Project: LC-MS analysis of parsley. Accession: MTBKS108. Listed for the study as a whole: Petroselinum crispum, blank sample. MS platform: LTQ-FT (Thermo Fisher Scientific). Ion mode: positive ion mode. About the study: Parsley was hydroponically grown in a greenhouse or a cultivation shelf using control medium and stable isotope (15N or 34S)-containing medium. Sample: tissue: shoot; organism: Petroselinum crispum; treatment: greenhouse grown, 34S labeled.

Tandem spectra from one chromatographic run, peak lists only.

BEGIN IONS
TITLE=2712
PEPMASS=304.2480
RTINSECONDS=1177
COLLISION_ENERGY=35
147.109 3
199.186 4
214.751 6
217.112 3
244.002 11
245.164 8
257.996 13
262.879 100
263.977 4
277.033 3
280.727 18
285.344 8
286.138 75
286.934 46
END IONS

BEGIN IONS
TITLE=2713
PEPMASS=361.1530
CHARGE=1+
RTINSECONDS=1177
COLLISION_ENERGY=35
153.885 8
181.085 10
199.098 8
211.234 12
252.871 13
298.784 7
302.051 10
312.894 7
315.282 19
320.094 14
326.176 6
343.260 100
344.152 40
345.701 8
END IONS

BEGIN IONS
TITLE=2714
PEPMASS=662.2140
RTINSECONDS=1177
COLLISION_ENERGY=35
223.167 12
251.172 8
286.796 53
302.977 11
305.077 55
322.979 32
415.086 27
433.069 26
440.019 8
478.984 100
496.737 10
561.895 13
588.689 12
626.495 8
END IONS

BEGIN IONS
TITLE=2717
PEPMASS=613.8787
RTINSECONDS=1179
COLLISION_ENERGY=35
269.950 100
337.172 29
358.293 35
363.216 46
404.364 28
410.268 31
510.352 44
559.133 55
560.072 86
568.490 47
579.920 28
596.075 31
597.172 65
END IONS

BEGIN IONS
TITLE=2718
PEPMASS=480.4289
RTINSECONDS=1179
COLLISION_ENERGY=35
136.075 2
147.078 3
164.982 16
181.983 100
END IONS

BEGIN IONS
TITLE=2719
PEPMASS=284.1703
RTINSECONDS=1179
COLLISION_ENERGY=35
94.947 7
104.874 30
126.905 8
135.056 11
151.931 21
230.823 53
237.993 11
239.072 16
242.224 4
247.289 15
249.143 100
266.022 55
266.939 6
270.220 4
END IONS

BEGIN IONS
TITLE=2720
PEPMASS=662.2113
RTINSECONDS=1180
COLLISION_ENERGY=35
240.883 13
251.079 19
269.080 14
287.014 49
305.039 100
322.932 94
332.965 11
414.983 10
433.133 12
450.853 30
478.853 94
479.511 9
492.794 13
627.144 26
END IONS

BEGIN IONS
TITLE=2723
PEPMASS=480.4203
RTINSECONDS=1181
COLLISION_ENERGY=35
136.132 1
147.070 3
164.909 15
182.032 100
462.190 2
END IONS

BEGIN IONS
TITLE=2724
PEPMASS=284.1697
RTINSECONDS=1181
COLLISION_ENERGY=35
97.113 5
104.967 25
135.038 5
137.079 5
151.960 12
177.067 3
230.862 44
238.024 5
239.177 10
240.286 5
243.004 4
247.075 8
249.067 100
266.231 33
END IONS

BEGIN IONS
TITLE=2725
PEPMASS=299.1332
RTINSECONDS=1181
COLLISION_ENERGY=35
136.950 26
138.879 6
199.194 8
215.164 5
237.083 6
239.026 11
253.124 7
255.246 11
257.137 15
263.151 10
271.117 12
281.021 100
282.021 13
283.171 67
END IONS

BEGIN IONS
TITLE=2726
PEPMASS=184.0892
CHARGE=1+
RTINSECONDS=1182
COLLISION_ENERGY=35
86.028 8
105.023 5
106.014 3
128.030 4
129.999 7
136.081 10
137.019 5
138.066 15
141.821 10
142.917 29
148.049 21
156.099 7
166.144 76
166.980 100
END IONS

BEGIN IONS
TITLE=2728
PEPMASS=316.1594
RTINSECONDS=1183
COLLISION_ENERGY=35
100.985 3
136.833 24
153.933 1
211.183 1
270.928 9
273.862 2
275.114 4
281.054 2
298.185 15
298.899 100
END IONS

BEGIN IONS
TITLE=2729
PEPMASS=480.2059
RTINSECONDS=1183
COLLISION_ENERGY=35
136.051 2
146.997 4
164.996 17
182.054 100
END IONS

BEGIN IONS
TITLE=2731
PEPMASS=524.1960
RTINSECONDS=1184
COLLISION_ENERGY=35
165.001 15
182.076 100
324.748 1
348.343 1
350.191 1
361.959 2
419.827 1
423.747 1
505.753 3
END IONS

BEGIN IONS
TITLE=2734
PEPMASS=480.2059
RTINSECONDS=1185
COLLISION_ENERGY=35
136.002 2
146.947 4
165.068 17
182.080 100
462.022 1
END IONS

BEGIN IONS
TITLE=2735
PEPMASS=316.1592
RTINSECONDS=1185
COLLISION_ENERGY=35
101.000 1
136.970 19
154.045 2
172.995 1
177.128 1
182.225 1
253.064 1
271.162 5
272.229 2
275.044 4
281.075 1
298.814 100
END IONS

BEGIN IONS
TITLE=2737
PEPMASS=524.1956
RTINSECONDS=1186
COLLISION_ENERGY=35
165.045 9
182.088 100
284.857 1
324.885 1
343.792 2
344.732 1
361.949 2
390.059 1
506.329 2
END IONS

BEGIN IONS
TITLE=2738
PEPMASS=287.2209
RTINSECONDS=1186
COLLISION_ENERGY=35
123.939 27
125.010 26
176.987 18
203.003 70
209.096 13
223.037 14
225.001 27
227.946 10
241.116 42
245.940 11
259.265 10
269.129 100
270.067 14
272.094 13
END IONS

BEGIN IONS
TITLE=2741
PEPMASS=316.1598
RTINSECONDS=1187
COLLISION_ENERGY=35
101.014 4
153.945 4
176.937 1
189.179 2
207.869 1
253.023 1
254.202 2
270.079 2
270.969 5
273.162 1
298.056 12
298.797 100
307.098 1
END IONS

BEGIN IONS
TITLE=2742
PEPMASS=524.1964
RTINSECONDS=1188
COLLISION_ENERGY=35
165.016 12
182.081 100
271.199 1
343.204 2
350.120 1
395.050 2
420.079 2
506.023 1
506.968 2
END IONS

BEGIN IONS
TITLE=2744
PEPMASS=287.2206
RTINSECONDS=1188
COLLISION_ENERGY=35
124.966 67
174.989 22
176.983 22
187.079 18
199.033 23
203.051 55
206.044 19
217.224 17
224.965 38
227.282 18
241.073 45
251.168 25
269.124 100
269.934 18
END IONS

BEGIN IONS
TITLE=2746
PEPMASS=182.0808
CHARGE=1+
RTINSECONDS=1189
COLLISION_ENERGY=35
135.989 24
164.996 100
END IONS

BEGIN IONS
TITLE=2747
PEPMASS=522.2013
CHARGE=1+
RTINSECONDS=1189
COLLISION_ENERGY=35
162.835 8
165.134 6
182.088 29
254.984 6
325.041 100
340.795 16
343.266 19
393.023 16
417.476 7
475.799 7
478.244 6
503.974 34
504.659 20
505.408 6
END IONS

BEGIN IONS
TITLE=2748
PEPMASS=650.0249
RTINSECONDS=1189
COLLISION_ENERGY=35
322.938 66
324.362 100
351.893 49
488.069 79
END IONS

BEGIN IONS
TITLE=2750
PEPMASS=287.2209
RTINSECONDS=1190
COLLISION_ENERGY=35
123.930 23
124.950 34
145.054 14
175.055 18
203.134 36
213.148 9
222.929 19
224.972 53
228.947 12
240.896 25
245.256 9
245.951 9
259.092 12
269.266 100
END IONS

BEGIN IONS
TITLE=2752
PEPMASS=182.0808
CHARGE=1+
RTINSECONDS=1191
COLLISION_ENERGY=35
135.976 24
164.916 100
END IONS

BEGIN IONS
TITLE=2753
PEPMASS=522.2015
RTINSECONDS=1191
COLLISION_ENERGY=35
162.823 14
182.183 20
324.772 84
342.153 31
342.870 100
388.340 9
392.857 6
418.012 7
476.021 10
478.940 6
486.712 8
493.554 8
501.973 12
504.681 47
END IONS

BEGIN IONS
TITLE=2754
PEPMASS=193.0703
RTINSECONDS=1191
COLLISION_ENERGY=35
94.925 2
116.862 3
118.940 2
128.931 9
133.038 2
134.920 3
136.880 3
139.009 3
147.023 100
151.021 2
156.872 58
163.082 3
174.921 45
176.042 5
END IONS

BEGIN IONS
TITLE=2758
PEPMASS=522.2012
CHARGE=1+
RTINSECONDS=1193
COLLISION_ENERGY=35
180.865 2
182.059 15
288.763 3
300.357 6
325.097 100
343.085 58
345.040 2
360.088 2
393.036 4
485.743 2
503.286 6
504.680 11
END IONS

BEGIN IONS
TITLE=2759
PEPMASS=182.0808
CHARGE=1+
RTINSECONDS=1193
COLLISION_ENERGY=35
135.985 25
164.940 100
END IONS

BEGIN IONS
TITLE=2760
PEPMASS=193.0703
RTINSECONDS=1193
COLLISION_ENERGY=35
87.007 3
116.974 2
128.966 8
138.939 3
146.095 14
146.988 100
148.982 2
151.085 2
152.191 2
156.979 42
163.061 3
164.985 9
175.058 33
176.028 3
END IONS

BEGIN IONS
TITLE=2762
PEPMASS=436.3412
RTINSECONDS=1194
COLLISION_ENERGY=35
181.952 4
259.868 2
274.136 1
304.028 2
338.707 2
344.728 3
390.364 4
391.064 100
418.066 6
END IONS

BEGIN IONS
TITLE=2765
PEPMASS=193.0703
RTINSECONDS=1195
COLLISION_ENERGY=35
86.970 4
116.893 7
128.978 19
137.032 7
138.862 6
148.132 4
149.061 7
151.099 5
156.993 100
162.942 7
164.104 9
165.015 20
174.944 83
176.002 8
END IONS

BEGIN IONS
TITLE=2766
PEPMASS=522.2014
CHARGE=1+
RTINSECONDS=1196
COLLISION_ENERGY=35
182.016 18
311.669 17
317.029 12
325.038 30
325.982 93
331.241 14
341.939 22
342.792 100
343.815 78
388.812 43
423.151 14
476.746 30
505.085 70
505.975 49
END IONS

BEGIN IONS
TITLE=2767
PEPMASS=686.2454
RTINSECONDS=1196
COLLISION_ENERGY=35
223.145 3
258.906 3
322.197 8
325.099 100
344.251 8
430.151 6
495.200 4
520.341 8
523.998 85
524.690 3
579.907 3
END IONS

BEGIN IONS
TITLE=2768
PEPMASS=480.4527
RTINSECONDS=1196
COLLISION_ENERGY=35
147.005 5
165.035 18
182.055 100
462.036 3
463.153 2
END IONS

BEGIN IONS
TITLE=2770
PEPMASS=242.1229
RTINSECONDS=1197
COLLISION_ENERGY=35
79.948 3
128.076 6
129.150 7
129.833 3
170.021 5
183.016 27
196.095 31
197.022 7
201.116 10
206.821 11
212.179 5
214.170 7
224.024 100
225.058 22
END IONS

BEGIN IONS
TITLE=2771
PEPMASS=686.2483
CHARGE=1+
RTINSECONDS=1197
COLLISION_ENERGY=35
237.024 3
299.869 3
322.140 5
325.007 61
340.917 6
342.783 18
430.228 12
453.302 4
505.971 5
524.070 100
551.897 5
554.138 4
651.815 5
668.564 3
END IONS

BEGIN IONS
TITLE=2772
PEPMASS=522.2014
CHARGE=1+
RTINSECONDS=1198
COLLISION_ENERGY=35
248.751 8
324.980 97
326.103 100
342.689 48
343.952 60
417.004 14
418.746 19
423.004 16
427.080 13
439.332 9
462.941 12
476.878 8
504.930 41
505.941 12
END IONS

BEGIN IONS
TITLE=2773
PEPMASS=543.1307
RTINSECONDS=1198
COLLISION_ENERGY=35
182.078 2
201.003 1
247.149 1
363.059 3
381.124 100
397.015 3
408.874 3
481.231 2
489.389 2
524.987 2
END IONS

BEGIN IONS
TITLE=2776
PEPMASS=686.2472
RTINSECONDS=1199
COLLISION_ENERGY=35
241.257 7
289.337 4
324.957 53
330.060 4
340.948 4
342.803 13
344.166 7
356.408 3
357.188 10
402.891 5
430.180 7
520.094 7
524.019 100
552.145 3
END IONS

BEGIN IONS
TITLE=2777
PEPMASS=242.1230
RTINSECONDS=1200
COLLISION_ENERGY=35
122.966 5
128.030 8
164.119 5
169.927 12
182.966 68
196.131 48
197.112 22
198.037 5
200.056 7
201.033 17
209.904 5
213.947 11
223.995 100
224.975 31
END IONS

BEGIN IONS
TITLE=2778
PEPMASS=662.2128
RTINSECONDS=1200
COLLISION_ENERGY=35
239.114 12
240.949 8
258.914 9
268.893 8
287.019 67
305.039 78
322.914 13
415.127 9
431.457 7
432.699 8
450.886 35
478.902 100
496.996 11
626.559 31
END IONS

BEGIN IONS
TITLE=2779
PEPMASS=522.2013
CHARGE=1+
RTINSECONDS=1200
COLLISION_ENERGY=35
306.887 8
323.904 17
324.963 19
326.007 100
341.352 18
342.786 55
344.224 41
390.733 12
403.279 8
419.219 14
476.579 13
487.769 26
505.070 45
505.708 13
END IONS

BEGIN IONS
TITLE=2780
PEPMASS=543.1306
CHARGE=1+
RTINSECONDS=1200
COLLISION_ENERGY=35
307.003 1
361.718 2
363.012 4
367.060 2
381.218 100
384.464 2
396.487 2
397.093 3
408.975 1
426.801 2
524.353 1
END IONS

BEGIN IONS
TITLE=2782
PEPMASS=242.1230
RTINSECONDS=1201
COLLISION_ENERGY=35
128.070 12
144.047 8
177.034 6
182.092 6
183.089 82
196.056 45
197.228 27
198.062 5
200.967 9
206.921 14
214.147 17
219.173 7
223.998 100
224.934 30
END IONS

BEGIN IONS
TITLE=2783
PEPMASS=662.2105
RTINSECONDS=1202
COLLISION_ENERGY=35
259.096 13
269.011 16
287.073 57
302.935 7
305.142 54
322.226 17
323.118 9
332.906 7
389.071 13
414.894 13
478.901 100
590.569 9
607.991 8
626.243 8
END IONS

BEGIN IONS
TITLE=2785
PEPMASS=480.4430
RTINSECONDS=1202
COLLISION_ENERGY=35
135.931 1
147.025 2
165.029 13
182.133 100
183.055 2
295.199 1
318.178 5
318.957 1
349.046 1
389.904 1
397.233 2
421.226 3
444.203 2
462.059 2
END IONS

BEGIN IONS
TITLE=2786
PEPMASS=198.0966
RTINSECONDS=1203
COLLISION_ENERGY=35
68.966 44
81.032 40
83.042 71
85.971 20
92.970 28
95.009 41
97.019 79
100.030 26
107.060 51
110.971 34
114.063 22
121.122 42
162.938 40
179.993 100
END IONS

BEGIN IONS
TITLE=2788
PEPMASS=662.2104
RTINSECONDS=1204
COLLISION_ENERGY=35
287.094 73
305.117 77
321.961 20
323.091 41
414.824 23
432.875 34
450.797 41
460.762 13
478.542 23
479.177 100
496.447 15
573.105 12
625.900 13
626.557 21
END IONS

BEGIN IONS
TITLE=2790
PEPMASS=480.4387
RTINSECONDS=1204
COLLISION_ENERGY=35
146.926 3
164.997 19
182.053 100
184.157 1
282.867 2
301.112 1
319.328 1
346.003 1
351.101 2
382.902 2
399.748 2
420.307 1
461.952 1
END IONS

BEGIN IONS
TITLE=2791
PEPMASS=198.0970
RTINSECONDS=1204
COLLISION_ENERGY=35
69.019 42
80.980 32
82.934 87
92.983 37
94.991 26
97.068 82
100.020 35
107.104 52
110.993 41
113.997 30
121.051 45
125.067 22
163.049 34
180.010 100
END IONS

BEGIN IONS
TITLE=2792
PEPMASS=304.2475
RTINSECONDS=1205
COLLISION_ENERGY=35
197.858 5
199.046 7
200.172 5
229.799 5
244.853 5
257.952 14
259.142 5
259.806 3
262.845 19
276.007 5
281.050 7
286.093 100
286.880 94
294.714 8
END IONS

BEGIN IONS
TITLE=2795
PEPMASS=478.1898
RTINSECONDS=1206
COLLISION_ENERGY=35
136.085 6
146.934 3
164.997 17
170.072 1
182.065 100
284.247 1
313.064 2
325.867 1
343.976 2
418.836 2
459.486 2
460.180 3
469.178 1
END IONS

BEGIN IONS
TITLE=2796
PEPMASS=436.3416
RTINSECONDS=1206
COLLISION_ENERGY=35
148.982 5
182.182 10
259.226 2
285.972 2
338.204 1
356.208 2
377.088 2
390.356 19
390.969 100
391.691 2
400.230 2
413.179 2
417.954 7
428.031 2
END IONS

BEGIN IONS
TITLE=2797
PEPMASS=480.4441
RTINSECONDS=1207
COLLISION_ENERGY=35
136.068 3
147.016 4
165.075 22
167.040 2
182.114 100
183.172 3
184.041 4
198.792 1
271.025 2
300.008 1
304.104 1
409.868 1
462.112 1
END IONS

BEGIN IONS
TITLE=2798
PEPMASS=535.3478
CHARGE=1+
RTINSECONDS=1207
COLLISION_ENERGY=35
205.228 1
248.906 3
265.171 1
266.973 10
281.107 37
283.048 1
354.338 4
355.301 1
373.121 1
516.945 1
519.266 100
END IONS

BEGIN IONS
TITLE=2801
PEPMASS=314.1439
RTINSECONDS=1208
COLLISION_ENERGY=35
98.909 18
116.899 100
134.883 3
225.127 3
260.788 4
268.211 4
271.177 4
272.999 4
277.763 10
278.766 42
286.204 13
294.887 3
296.249 45
297.011 7
END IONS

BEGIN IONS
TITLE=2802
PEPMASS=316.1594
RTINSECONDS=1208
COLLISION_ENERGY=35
117.092 6
136.970 59
228.011 4
235.877 4
244.083 3
255.974 5
265.115 4
271.028 10
273.138 4
274.824 5
280.187 4
298.040 21
298.775 100
301.221 4
END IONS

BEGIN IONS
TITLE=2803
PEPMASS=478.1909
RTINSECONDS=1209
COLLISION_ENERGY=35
136.079 1
147.109 5
165.040 18
182.028 100
283.752 1
349.142 1
389.990 1
432.259 2
443.107 1
459.933 5
461.218 2
END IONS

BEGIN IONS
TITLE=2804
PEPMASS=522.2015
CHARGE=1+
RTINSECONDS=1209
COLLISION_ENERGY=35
165.060 6
182.009 100
182.914 1
343.021 1
344.029 7
361.912 6
380.206 2
394.653 2
425.980 2
489.298 1
505.783 1
507.788 1
END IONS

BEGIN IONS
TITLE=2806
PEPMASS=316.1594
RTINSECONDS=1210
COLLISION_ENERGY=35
118.898 3
136.836 55
154.089 3
173.124 2
182.095 3
227.056 3
270.043 5
271.061 4
273.309 5
274.859 3
289.030 3
297.330 16
298.026 4
298.782 100
END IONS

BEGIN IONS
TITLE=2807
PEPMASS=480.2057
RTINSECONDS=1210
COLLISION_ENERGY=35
136.026 1
147.048 7
165.028 16
182.080 100
183.070 2
351.210 1
444.099 1
459.940 1
461.828 2
END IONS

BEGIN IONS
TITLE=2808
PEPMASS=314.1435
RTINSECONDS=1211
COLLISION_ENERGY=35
98.969 21
116.978 100
224.975 3
254.298 3
255.059 2
260.777 4
269.197 2
270.755 2
278.273 16
278.962 36
286.353 13
295.020 3
296.232 46
297.027 11
END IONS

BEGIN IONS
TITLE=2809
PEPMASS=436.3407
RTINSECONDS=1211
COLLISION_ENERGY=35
149.026 5
230.933 2
260.132 2
260.897 2
377.026 1
391.118 100
417.961 7
419.359 2
END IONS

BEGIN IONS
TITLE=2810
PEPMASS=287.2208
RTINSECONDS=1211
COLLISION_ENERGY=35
123.999 21
125.018 36
188.822 13
202.997 63
223.008 17
224.908 29
231.238 9
240.950 28
245.140 29
246.082 11
251.087 12
259.170 9
269.292 100
277.970 23
END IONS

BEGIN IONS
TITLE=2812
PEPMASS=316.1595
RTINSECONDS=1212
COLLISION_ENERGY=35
100.982 3
116.953 2
119.066 6
136.896 100
177.047 4
270.139 2
271.005 6
273.149 3
274.826 3
281.137 3
287.336 4
296.819 10
298.178 82
298.944 90
END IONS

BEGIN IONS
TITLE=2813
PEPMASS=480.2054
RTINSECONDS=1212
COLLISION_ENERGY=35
136.061 2
146.965 3
165.053 15
182.057 100
334.129 1
462.058 2
END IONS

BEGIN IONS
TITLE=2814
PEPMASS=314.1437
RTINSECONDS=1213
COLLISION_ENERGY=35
99.005 15
116.935 100
134.828 3
257.120 2
260.847 4
267.793 2
273.013 3
274.157 2
277.201 4
278.046 10
278.802 39
286.358 10
296.250 49
297.144 8
END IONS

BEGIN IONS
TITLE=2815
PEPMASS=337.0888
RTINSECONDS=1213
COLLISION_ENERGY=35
162.996 26
174.051 100
175.128 97
188.897 33
205.166 38
211.242 35
277.103 37
279.143 28
290.818 47
293.239 34
296.064 51
301.174 26
309.137 80
321.898 53
END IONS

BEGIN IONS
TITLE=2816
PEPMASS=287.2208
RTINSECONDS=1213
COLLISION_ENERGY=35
124.024 14
124.982 14
174.930 13
187.030 17
201.234 15
203.028 76
225.061 41
241.160 22
242.996 12
246.087 23
250.856 11
259.178 23
268.274 41
269.159 100
END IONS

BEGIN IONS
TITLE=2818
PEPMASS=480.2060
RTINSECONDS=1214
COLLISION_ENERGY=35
136.070 3
147.056 2
164.958 18
182.015 100
END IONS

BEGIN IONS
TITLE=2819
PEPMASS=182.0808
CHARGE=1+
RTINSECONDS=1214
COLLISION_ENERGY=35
136.020 25
164.961 100
END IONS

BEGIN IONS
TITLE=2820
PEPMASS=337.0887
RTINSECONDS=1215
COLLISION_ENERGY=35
170.032 20
174.173 32
175.187 43
217.167 9
246.897 31
255.987 14
262.019 15
263.009 8
267.324 10
278.109 24
287.097 18
291.174 70
309.255 31
319.000 100
END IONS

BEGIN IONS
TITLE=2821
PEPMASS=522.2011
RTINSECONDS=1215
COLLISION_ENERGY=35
165.009 12
315.014 6
324.896 54
342.143 100
343.009 57
346.124 19
360.026 7
364.080 7
379.671 21
384.286 15
423.936 8
432.999 11
486.092 7
504.853 28
END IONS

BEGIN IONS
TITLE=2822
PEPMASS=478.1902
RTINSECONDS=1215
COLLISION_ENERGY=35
136.004 5
164.991 15
181.994 100
349.061 1
366.210 2
386.117 2
432.210 2
459.806 7
END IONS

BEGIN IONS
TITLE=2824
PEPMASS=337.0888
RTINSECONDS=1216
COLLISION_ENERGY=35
174.063 38
175.168 40
191.185 11
193.093 11
202.964 13
218.876 9
246.969 11
248.147 14
277.052 18
291.208 32
292.209 36
293.170 10
302.034 10
318.907 100
END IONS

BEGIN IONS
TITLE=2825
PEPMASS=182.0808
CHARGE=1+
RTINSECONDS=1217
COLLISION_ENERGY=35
135.979 24
164.929 100
END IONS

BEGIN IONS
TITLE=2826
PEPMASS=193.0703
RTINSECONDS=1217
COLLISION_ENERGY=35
86.961 2
94.866 2
116.921 2
119.133 2
128.937 9
137.083 4
138.857 3
146.824 100
149.022 1
156.941 46
162.909 4
165.002 9
174.929 39
176.038 2
END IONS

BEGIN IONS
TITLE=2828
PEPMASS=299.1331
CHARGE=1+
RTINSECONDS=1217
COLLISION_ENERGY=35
85.883 3
118.978 17
137.046 62
166.916 3
200.806 3
239.167 4
240.046 4
252.801 10
255.143 6
257.254 7
263.182 10
268.810 6
281.226 63
283.026 100
END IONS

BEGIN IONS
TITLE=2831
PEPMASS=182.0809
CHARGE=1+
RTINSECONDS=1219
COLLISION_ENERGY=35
135.993 23
164.944 100
END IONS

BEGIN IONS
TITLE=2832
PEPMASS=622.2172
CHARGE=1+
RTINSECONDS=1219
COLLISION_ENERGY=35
210.998 7
255.025 20
264.919 27
286.796 8
322.788 100
324.136 14
396.926 22
418.390 10
453.953 32
454.740 50
550.151 6
585.621 8
586.588 40
587.237 13
END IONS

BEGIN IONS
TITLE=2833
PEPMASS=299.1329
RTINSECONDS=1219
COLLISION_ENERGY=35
118.936 17
120.951 7
136.970 75
235.131 5
239.025 5
240.243 6
250.214 5
253.090 6
253.982 7
255.253 10
262.893 15
281.079 100
282.960 90
284.034 6
END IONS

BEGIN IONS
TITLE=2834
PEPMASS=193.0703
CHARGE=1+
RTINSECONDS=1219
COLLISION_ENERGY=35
87.019 1
108.997 2
118.969 2
128.976 6
138.911 2
146.922 100
148.970 2
151.182 1
151.928 1
156.959 39
163.058 3
165.120 9
174.933 41
176.001 5
END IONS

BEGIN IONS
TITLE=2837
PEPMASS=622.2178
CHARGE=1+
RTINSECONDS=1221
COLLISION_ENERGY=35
228.994 5
254.996 15
265.165 9
286.970 4
322.813 100
360.796 9
396.908 19
405.008 6
418.860 6
454.024 25
454.745 49
586.247 28
587.122 18
604.262 7
END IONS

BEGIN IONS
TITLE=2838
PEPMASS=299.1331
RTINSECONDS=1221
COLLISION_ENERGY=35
101.028 8
119.070 9
136.919 47
170.221 5
252.944 7
254.185 5
255.252 4
258.142 5
263.106 8
268.225 5
270.241 10
271.043 12
280.952 100
283.002 64
END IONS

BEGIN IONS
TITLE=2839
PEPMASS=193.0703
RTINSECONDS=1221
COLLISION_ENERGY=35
117.112 2
119.034 2
129.102 6
134.959 2
137.092 3
139.016 3
146.867 100
147.979 2
149.082 2
151.193 3
156.958 42
163.109 2
174.940 35
176.084 2
END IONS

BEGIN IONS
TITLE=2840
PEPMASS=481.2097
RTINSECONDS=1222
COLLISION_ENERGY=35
136.021 4
165.003 14
166.045 20
182.025 100
183.014 97
271.908 1
298.829 2
310.191 1
352.105 6
376.981 2
382.989 2
420.975 2
422.099 2
435.066 2
END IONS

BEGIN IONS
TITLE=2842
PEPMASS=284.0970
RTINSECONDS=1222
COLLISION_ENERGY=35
95.013 1
96.976 1
104.982 9
109.057 2
133.082 1
149.170 1
152.042 2
230.869 17
238.261 1
239.161 2
248.823 100
266.066 16
267.031 3
END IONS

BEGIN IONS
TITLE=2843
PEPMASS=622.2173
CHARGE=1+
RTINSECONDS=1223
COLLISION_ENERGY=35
228.985 9
254.993 17
264.962 31
323.248 26
397.044 22
418.660 21
436.891 14
453.967 35
454.722 100
472.558 11
586.386 81
587.045 12
604.920 10
613.539 11
END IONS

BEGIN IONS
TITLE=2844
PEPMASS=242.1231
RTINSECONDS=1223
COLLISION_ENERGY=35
128.107 6
183.019 34
189.098 6
196.079 35
197.072 38
198.181 7
201.015 17
204.947 5
206.263 16
207.185 7
212.010 5
214.051 10
223.931 100
225.099 36
END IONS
